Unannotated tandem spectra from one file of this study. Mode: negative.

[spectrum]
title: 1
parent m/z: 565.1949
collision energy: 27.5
61.9870; 1
78.9579; 2
79.9561; 3
96.9589; 100
114.9331; 3
135.0289; 1
331.1909; 1
391.1787; 1
445.1544; 1

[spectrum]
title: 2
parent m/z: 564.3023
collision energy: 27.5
59.0125; 9
61.9870; 100
71.0126; 2
73.0283; 1
85.0284; 1
101.0231; 1
113.0234; 1
461.3121; 2
479.3228; 1
522.3391; 1

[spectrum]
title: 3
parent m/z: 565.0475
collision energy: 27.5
78.9577; 100
96.9684; 32
107.0375; 1
111.0189; 8
120.9672; 1
138.9791; 2
150.9787; 2
158.9244; 12
176.9357; 1
211.0009; 3
225.8374; 1
241.0117; 4
272.9571; 4
280.0196; 1
323.0283; 23
384.9820; 2
565.0474; 7

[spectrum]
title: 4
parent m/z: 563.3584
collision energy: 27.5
53.0370; 1
59.0125; 1
78.9578; 1
117.0335; 2
121.0282; 1
132.0204; 1
133.0285; 28
134.0367; 6
135.0441; 18
137.0233; 4
146.8990; 1
161.0234; 100
162.0269; 4
178.0266; 1
179.0338; 5
327.2896; 9
328.2948; 1
403.3211; 8
404.3271; 2
471.2442; 2
471.3113; 34
472.3153; 6
489.3213; 13
490.3282; 2
563.3586; 77

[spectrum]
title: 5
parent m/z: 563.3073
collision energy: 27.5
57.0331; 2
59.0125; 38
61.9870; 7
71.0125; 19
72.9919; 2
73.0281; 7
83.0126; 2
85.0282; 12
87.0074; 3
89.0232; 15
97.0646; 3
101.0232; 14
113.0233; 10
119.0340; 4
125.0231; 2
125.0958; 2
137.0960; 2
143.0343; 2
161.0447; 6
167.0338; 2
171.1018; 20
179.0553; 3
183.1386; 4
211.1333; 18
221.1176; 3
229.1435; 12
253.0925; 53
254.0962; 2
291.1971; 2
327.2174; 100
328.2202; 10
353.0674; 4
383.0776; 3
503.3223; 10
521.3310; 3
563.3062; 10

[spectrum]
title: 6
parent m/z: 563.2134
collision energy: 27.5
59.0126; 3
71.0124; 1
121.0285; 5
122.0360; 2
123.0076; 1
133.0284; 1
137.0236; 1
147.0439; 3
149.0235; 2
150.0313; 8
151.0386; 1
158.0368; 3
159.0441; 9
160.0520; 29
161.0598; 9
163.0390; 6
164.0471; 6
173.0606; 4
175.0756; 26
176.0465; 1
176.0790; 2
177.0550; 6
178.0627; 6
179.0706; 2
193.0859; 3
329.1393; 100
330.1428; 12
359.1503; 2
371.0664; 2
399.0712; 1
401.0800; 1
459.0860; 2
461.0985; 2
476.0930; 1
477.0933; 6
545.1243; 2

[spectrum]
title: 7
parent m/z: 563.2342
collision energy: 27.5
55.0175; 5
57.0008; 3
59.0125; 100
61.9870; 3
71.0125; 66
73.0283; 25
83.0125; 21
85.0283; 29
87.0076; 12
89.0232; 12
95.0128; 9
97.0281; 6
99.0077; 9
101.0232; 52
113.0233; 28
119.0338; 5
125.0234; 11
143.0338; 10
159.0299; 4
161.0445; 28
228.2442; 3
248.1650; 3
315.1810; 24
316.1816; 4
328.6859; 3
357.1913; 4
459.2247; 14
477.2340; 88
478.2346; 12
519.2451; 32
520.2501; 5

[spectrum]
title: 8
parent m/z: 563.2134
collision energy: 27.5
59.0124; 2
121.0283; 4
133.0285; 3
147.0440; 4
150.0312; 6
158.0362; 3
159.0443; 9
160.0522; 27
161.0598; 9
162.0222; 2
163.0392; 9
164.0472; 6
172.0520; 9
173.0597; 4
175.0756; 25
177.0548; 8
178.0627; 7
187.0756; 11
190.0631; 4
205.0860; 3
311.0558; 3
312.0626; 2
313.0717; 3
329.1393; 100
330.1422; 12
339.0509; 3
341.1393; 11
353.0663; 3
359.1501; 19
369.0618; 10
381.0600; 2
383.1135; 3
399.0730; 8
459.0941; 6
473.1089; 3
545.1320; 4

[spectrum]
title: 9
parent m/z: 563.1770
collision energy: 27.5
59.0125; 5
63.0226; 1
65.0019; 3
71.0125; 3
83.0126; 3
85.0284; 1
101.0232; 2
107.0126; 4
145.0650; 3
151.0028; 9
161.0446; 2
169.0648; 2
171.0442; 5
172.0520; 1
175.0019; 1
179.0552; 3
183.0807; 1
187.0758; 2
211.0757; 7
213.0549; 4
247.0459; 2
255.0661; 100
256.0695; 8
269.0817; 2
279.0662; 9
297.0771; 4
315.1805; 1
383.1700; 2
563.1760; 12

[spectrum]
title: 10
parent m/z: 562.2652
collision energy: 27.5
59.0124; 1
61.9870; 4
66.0335; 1
70.0545; 3
72.9915; 1
78.9577; 2
83.0125; 2
99.0073; 1
109.0647; 1
111.0076; 2
112.0390; 1
114.0549; 49
115.0584; 1
123.0802; 1
152.0704; 1
174.0156; 1
197.1536; 1
211.1332; 1
223.1338; 1
249.1485; 4
251.1647; 1
267.1607; 2
295.0609; 1
296.0669; 1
297.0755; 1
319.2279; 1
323.0547; 1
353.0654; 3
357.2083; 1
369.0621; 1
375.2184; 2
383.0775; 2
399.0702; 2
443.0974; 1
518.2758; 2
562.2653; 100

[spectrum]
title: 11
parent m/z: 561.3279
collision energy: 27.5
58.0046; 3
59.0125; 100
61.9870; 8
71.0125; 39
72.9917; 3
73.0282; 3
83.0126; 4
85.0282; 10
87.0076; 3
89.0231; 62
101.0232; 21
113.0233; 19
119.0339; 27
131.0338; 3
143.0343; 5
161.0451; 9
171.1017; 15
179.0553; 28
223.0769; 4
253.0499; 4
253.0929; 9
265.0509; 4
267.0660; 34
277.1835; 3
279.0660; 4
295.0610; 54
296.0643; 6
307.0605; 5
307.1915; 5
325.0715; 11
325.2022; 13
339.2545; 3
501.3073; 20
502.3119; 3
519.3181; 4
561.3354; 9

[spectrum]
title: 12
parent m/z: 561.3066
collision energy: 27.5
59.0125; 4
71.0125; 10
73.0283; 3
83.0127; 2
85.0282; 3
93.0332; 2
95.0490; 100
101.0231; 4
111.0443; 2
113.0233; 3
121.0284; 53
122.0320; 4
139.0391; 52
161.0442; 5
211.1333; 5
277.2171; 89
278.2193; 8
284.2679; 3
561.3092; 12

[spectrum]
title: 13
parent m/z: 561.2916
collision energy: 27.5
59.0125; 68
61.9870; 20
71.0125; 39
73.0284; 9
83.0126; 7
85.0283; 14
87.0076; 6
89.0232; 23
97.0647; 9
101.0233; 26
109.0647; 20
113.0233; 15
119.0336; 8
148.0393; 9
153.0912; 17
161.0443; 10
171.1017; 43
197.1177; 37
209.1178; 38
211.1333; 29
235.1335; 9
253.0926; 63
267.0662; 16
289.1812; 11
295.0610; 30
307.1911; 55
308.1952; 8
313.0361; 14
325.0721; 7
325.2019; 100
326.2058; 12
335.1245; 28
357.2655; 9
501.3058; 16
519.3192; 8
543.2796; 14

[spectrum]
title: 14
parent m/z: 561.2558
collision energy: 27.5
59.0124; 1
61.9870; 88
78.9578; 31
122.0003; 1
140.0109; 7
152.9952; 4
164.9073; 1
171.0060; 1
196.0375; 12
214.0476; 3
279.2329; 100
280.2362; 10
364.2088; 1
440.4919; 1
476.2781; 60
477.2826; 9
561.2566; 22

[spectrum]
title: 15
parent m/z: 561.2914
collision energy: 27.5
59.0125; 85
61.9870; 52
71.0125; 42
72.9918; 6
73.0281; 10
83.0124; 8
83.0490; 6
85.0282; 15
89.0231; 28
97.0646; 6
101.0232; 30
109.0647; 13
113.0233; 18
119.0336; 9
161.0445; 10
171.1018; 20
193.0652; 63
197.1175; 33
209.1177; 100
210.1201; 7
211.1335; 14
227.1280; 11
253.0528; 8
253.0924; 54
265.0502; 10
267.0663; 12
283.0602; 10
289.1806; 9
295.0615; 28
307.1913; 56
325.2019; 85
326.2046; 10
501.3074; 30
519.3182; 9
543.2800; 13
561.2962; 32

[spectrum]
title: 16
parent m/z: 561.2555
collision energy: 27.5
61.9870; 74
78.9577; 9
140.0108; 2
152.9950; 1
196.0372; 1
214.0479; 3
279.2328; 100
280.2362; 11
364.2097; 3
476.2781; 28
477.2823; 4
561.2552; 17

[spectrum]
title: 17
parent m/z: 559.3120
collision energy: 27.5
57.0331; 1
59.0125; 9
71.0125; 7
73.0283; 1
83.0128; 1
85.0282; 2
89.0231; 6
101.0232; 8
113.0232; 3
119.0340; 2
161.0447; 2
165.1275; 4
179.0550; 1
181.1227; 1
217.1595; 1
247.2066; 2
253.0925; 27
254.0961; 1
273.1860; 3
291.1966; 52
292.2000; 5
308.1998; 2
323.2224; 100
324.2258; 11
559.3145; 2

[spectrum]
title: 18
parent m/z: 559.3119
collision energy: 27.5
59.0125; 8
71.0125; 6
85.0279; 2
89.0231; 5
101.0231; 6
113.0234; 2
119.0339; 1
125.0957; 2
161.0443; 2
163.1120; 1
165.1275; 2
181.1227; 1
197.1175; 1
239.1290; 1
247.2059; 1
253.0925; 23
254.0968; 1
273.1861; 1
291.1965; 30
292.1996; 3
308.1989; 2
323.2224; 100
324.2257; 10
427.2524; 1
559.3123; 2

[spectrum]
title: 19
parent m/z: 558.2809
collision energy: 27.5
78.9577; 30
140.0107; 6
152.9945; 4
196.0372; 14
214.0481; 2
279.2327; 100
280.2360; 10
476.2779; 58
476.3768; 1
477.2806; 7

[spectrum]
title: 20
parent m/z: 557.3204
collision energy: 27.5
61.9870; 100
255.2332; 2
256.2372; 1

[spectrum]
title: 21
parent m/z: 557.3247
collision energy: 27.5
77.0334; 83
91.0188; 95
111.1228; 77
236.0674; 100
344.7526; 89

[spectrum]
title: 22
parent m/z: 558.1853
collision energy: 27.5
59.0125; 100
60.0159; 1
61.9870; 3
68.0241; 2
69.0333; 1
71.0125; 21
72.9918; 1
73.0282; 23
75.0073; 1
83.0126; 8
85.0284; 3
89.0231; 5
95.0126; 1
101.0232; 29
113.0233; 10
119.0339; 2
125.0231; 1
126.9943; 4
131.0346; 3
143.0343; 2
149.0447; 5
155.0341; 1
161.0445; 7
203.0560; 1
221.0657; 1
305.1764; 1
337.2380; 1
355.2507; 2
499.2903; 1
517.3026; 1

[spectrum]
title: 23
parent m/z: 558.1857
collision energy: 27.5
59.0125; 77
60.0158; 1
61.9869; 4
68.0241; 4
71.0125; 15
73.0282; 15
83.0125; 4
85.0284; 3
89.0231; 4
101.0232; 16
113.0231; 6
119.0342; 1
125.0233; 1
126.9945; 100
127.9982; 4
131.0338; 1
143.0340; 2
149.0446; 2
161.0447; 5
166.0976; 10
253.0939; 1
287.1653; 1
305.1747; 2

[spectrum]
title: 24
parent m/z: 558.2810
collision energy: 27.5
78.9577; 10
140.0111; 2
152.9949; 1
196.0372; 2
214.0482; 3
279.2327; 100
280.2361; 12
476.2780; 27
477.2819; 4

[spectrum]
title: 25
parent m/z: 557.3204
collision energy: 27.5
61.9870; 100
255.2329; 2
256.2357; 1
480.3097; 1
483.3176; 1

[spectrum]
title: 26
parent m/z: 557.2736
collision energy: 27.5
57.0331; 2
59.0125; 24
61.9869; 5
71.0124; 6
73.0282; 5
78.9577; 30
85.0284; 3
87.0074; 2
89.0231; 4
96.9683; 3
99.0804; 5
101.0231; 4
113.0231; 3
127.1115; 2
133.0284; 5
152.9949; 40
171.0057; 4
171.1016; 6
183.1384; 6
211.1334; 37
212.1359; 3
227.0321; 3
229.1440; 21
297.0404; 19
298.0458; 5
309.0407; 3
324.0260; 3
325.0353; 24
326.0382; 3
329.2332; 36
330.2371; 4
353.0299; 26
354.0342; 3
393.0622; 3
411.0723; 9
557.2717; 100

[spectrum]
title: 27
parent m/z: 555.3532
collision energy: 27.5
59.0125; 100
60.0159; 1
80.9639; 2
277.2173; 3

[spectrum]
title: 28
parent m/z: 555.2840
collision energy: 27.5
59.0123; 1
63.9611; 1
69.0332; 1
71.0125; 5
73.0281; 2
78.9846; 5
79.9560; 9
80.9639; 58
81.0332; 1
85.0281; 2
87.0073; 3
94.9796; 14
96.9586; 1
97.0282; 1
101.0231; 3
106.9796; 3
122.9750; 5
125.0231; 4
134.9749; 4
136.9902; 1
148.9904; 5
152.9854; 8
164.9853; 11
182.9966; 2
190.2049; 1
206.9964; 3
225.0070; 18
243.0178; 2
255.2323; 3
299.0435; 3
555.2839; 100

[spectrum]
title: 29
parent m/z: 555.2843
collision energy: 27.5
71.0124; 5
78.9849; 4
79.9559; 4
80.9639; 48
94.9796; 14
106.9793; 4
134.9744; 4
148.9909; 6
152.9854; 5
162.0088; 4
163.8929; 3
164.9857; 17
225.0067; 21
299.0425; 6
449.0938; 4
555.2839; 100

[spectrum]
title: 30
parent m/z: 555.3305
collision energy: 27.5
56.0317; 82
289.2208; 91
317.2357; 83
545.1436; 100

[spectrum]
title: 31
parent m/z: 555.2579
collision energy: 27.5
59.0125; 15
61.9870; 4
71.0124; 4
73.0281; 2
78.9577; 34
80.0253; 2
81.0332; 2
83.0490; 5
85.0282; 2
87.0074; 2
89.0231; 1
96.9590; 3
96.9684; 3
101.0230; 4
113.0231; 1
129.0910; 3
141.0908; 4
152.9948; 42
163.1114; 4
165.1279; 3
171.0061; 5
185.1177; 14
197.1176; 16
209.1176; 48
210.1210; 4
227.0324; 3
227.1284; 2
291.1959; 4
309.2068; 3
327.2175; 18
328.2207; 2
337.0727; 1
455.1686; 2
463.2098; 2
529.1339; 2
555.2568; 100

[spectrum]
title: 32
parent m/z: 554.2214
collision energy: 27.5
61.9870; 100
72.9917; 4
75.0074; 4
99.0076; 5
115.0026; 5
143.9903; 4
174.0162; 21
175.0237; 4
201.9962; 3
231.1001; 10
258.9945; 22
317.2101; 17
329.2110; 5
333.2080; 7
341.2083; 3
345.2047; 8
347.2216; 7
357.2042; 4
369.2039; 5
373.1999; 8
380.1989; 4
385.1993; 11
391.2113; 5
395.1843; 7
399.2139; 3
403.2125; 5
413.1932; 13
415.2113; 6
425.1941; 3
431.2059; 9
433.2224; 12
436.1944; 6
451.2347; 7
455.2049; 5
473.2153; 19
474.2171; 3

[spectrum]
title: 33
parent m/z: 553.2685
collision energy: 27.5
59.0125; 3
63.9610; 1
71.0125; 7
73.0281; 2
78.9576; 1
78.9845; 5
79.9560; 9
80.9638; 67
81.0333; 1
85.0282; 3
87.0074; 2
94.9795; 16
96.9588; 1
97.0280; 2
101.0232; 2
106.9795; 3
122.9746; 3
125.0233; 3
134.9746; 5
136.9901; 1
148.9904; 5
152.9853; 6
164.9852; 11
206.9966; 2
225.0068; 15
253.2159; 2
255.2325; 14
299.0435; 4
480.3093; 6
553.2682; 100

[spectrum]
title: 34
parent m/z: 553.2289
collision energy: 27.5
59.0125; 15
61.9870; 5
71.0122; 3
73.0282; 31
101.0228; 4
113.0232; 6
119.0338; 3
121.0281; 4
130.0860; 3
149.0236; 9
150.0315; 14
151.0390; 3
164.0460; 3
165.0547; 16
177.0551; 3
195.0656; 6
213.1276; 7
227.1081; 3
243.1388; 4
243.1749; 9
245.1537; 3
257.1177; 6
269.1544; 6
271.1344; 3
287.1655; 5
301.1802; 6
311.1277; 3
313.1450; 5
331.1549; 100
332.1588; 9
345.1701; 30
346.1732; 6
373.1653; 54
374.1687; 7
505.1872; 20
506.1897; 3

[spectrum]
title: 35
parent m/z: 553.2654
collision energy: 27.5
59.0125; 100
60.0158; 1
61.9870; 3
71.0125; 1
75.0075; 8
78.9577; 1
93.0332; 2
96.9589; 7
108.0202; 1
122.0362; 1
130.0866; 6
136.0153; 2
149.0230; 3
150.0312; 7
151.0385; 2
163.0389; 2
165.0546; 7
175.0391; 1
175.0749; 1
177.0541; 2
179.0700; 2
181.0500; 2
188.0473; 2
195.0655; 5
203.0705; 3
205.0494; 2
311.0925; 2
327.1225; 2
331.1912; 8
372.1918; 2
475.1745; 3
487.1758; 2
493.2444; 12
494.2482; 2
505.1880; 5
517.1836; 1

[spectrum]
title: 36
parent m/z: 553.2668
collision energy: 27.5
59.0126; 5
61.9869; 1
66.0335; 2
72.0077; 4
74.0235; 4
93.0333; 11
106.0414; 1
107.0491; 2
112.0393; 1
119.0493; 10
123.0442; 1
123.0551; 2
130.0863; 100
131.0897; 3
146.0362; 2
146.0601; 1
147.0438; 3
150.0314; 1
150.0426; 2
151.0391; 2
163.0390; 6
164.0471; 2
164.0708; 5
179.0705; 2
180.0419; 2
180.0659; 24
181.0485; 2
181.1335; 7
195.0658; 1
225.1234; 3
301.1078; 2
313.1082; 1
325.1072; 2
372.1929; 47
373.1964; 6
553.2668; 48

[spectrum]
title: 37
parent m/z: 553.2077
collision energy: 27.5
59.0124; 3
61.9869; 4
99.9500; 1
108.0205; 4
130.0861; 4
136.0156; 5
149.0234; 2
150.0308; 2
151.0390; 5
165.0553; 1
184.0517; 2
187.0386; 3
195.0439; 3
207.0066; 1
211.0403; 2
212.0471; 5
213.0546; 5
225.0550; 14
226.0617; 3
227.0713; 5
240.0427; 35
240.0784; 12
241.0493; 14
241.0740; 1
241.0836; 2
255.0659; 100
256.0720; 16
270.0895; 74
271.0969; 45
272.1001; 4
301.1081; 56
302.1120; 6
333.9684; 2
366.7654; 2
485.4293; 2
517.1856; 2

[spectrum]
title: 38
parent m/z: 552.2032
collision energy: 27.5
61.9871; 6
78.9577; 100
96.9587; 4
96.9682; 5
98.9547; 2
99.9243; 13
114.9480; 9
115.9194; 15
116.9273; 6
140.0105; 4
141.9593; 13
150.9790; 3
152.9948; 47
178.8834; 4
179.8912; 20
180.8995; 10
181.9063; 3
196.8940; 38
204.9225; 2
205.9309; 4
222.9336; 4
235.9172; 5
236.9254; 3
255.2326; 37
256.2347; 2
277.9522; 3
409.2353; 8
411.1817; 2
450.2627; 2
452.2779; 8
475.1541; 4
492.1575; 7
516.1816; 15
517.1825; 3
534.1915; 7
552.2029; 36

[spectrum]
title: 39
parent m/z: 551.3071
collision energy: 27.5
55.0174; 1
57.0331; 3
59.0125; 39
70.9854; 1
71.0125; 14
73.0282; 15
83.0125; 3
85.0282; 5
87.0077; 2
89.0231; 7
97.0648; 2
99.0076; 2
101.0232; 12
113.0232; 6
115.0755; 1
119.0339; 2
155.1070; 1
159.0282; 1
161.0444; 1
179.0549; 3
179.0699; 1
185.1175; 1
187.1333; 1
215.1279; 2
243.1595; 2
293.2114; 1
301.2027; 4
311.2204; 1
329.2334; 5
371.2430; 6
389.2547; 16
390.2578; 2
491.2856; 4
521.2982; 1
533.2983; 1
551.3073; 100

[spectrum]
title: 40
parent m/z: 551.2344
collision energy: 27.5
57.0332; 5
59.0125; 17
63.9610; 5
69.0333; 5
71.0125; 14
72.9916; 3
73.0282; 6
83.0124; 3
85.0282; 10
87.0074; 18
89.0231; 5
97.0284; 4
99.0077; 6
101.0231; 7
111.0803; 6
117.9718; 3
125.0233; 9
134.0360; 10
135.9823; 6
149.0599; 3
161.0447; 38
165.1275; 77
166.1307; 5
179.0553; 56
183.1382; 92
184.1417; 8
193.0502; 12
209.1171; 10
227.1285; 48
228.1318; 4
371.1708; 100
372.1758; 11
389.1810; 42
389.2544; 4
390.1856; 4
519.1589; 4

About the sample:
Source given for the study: Passiflora edulis
MS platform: Q Exactive
Dataset: Reference metabolome of Passiflora edulis, several tissues, redundant spectra removed
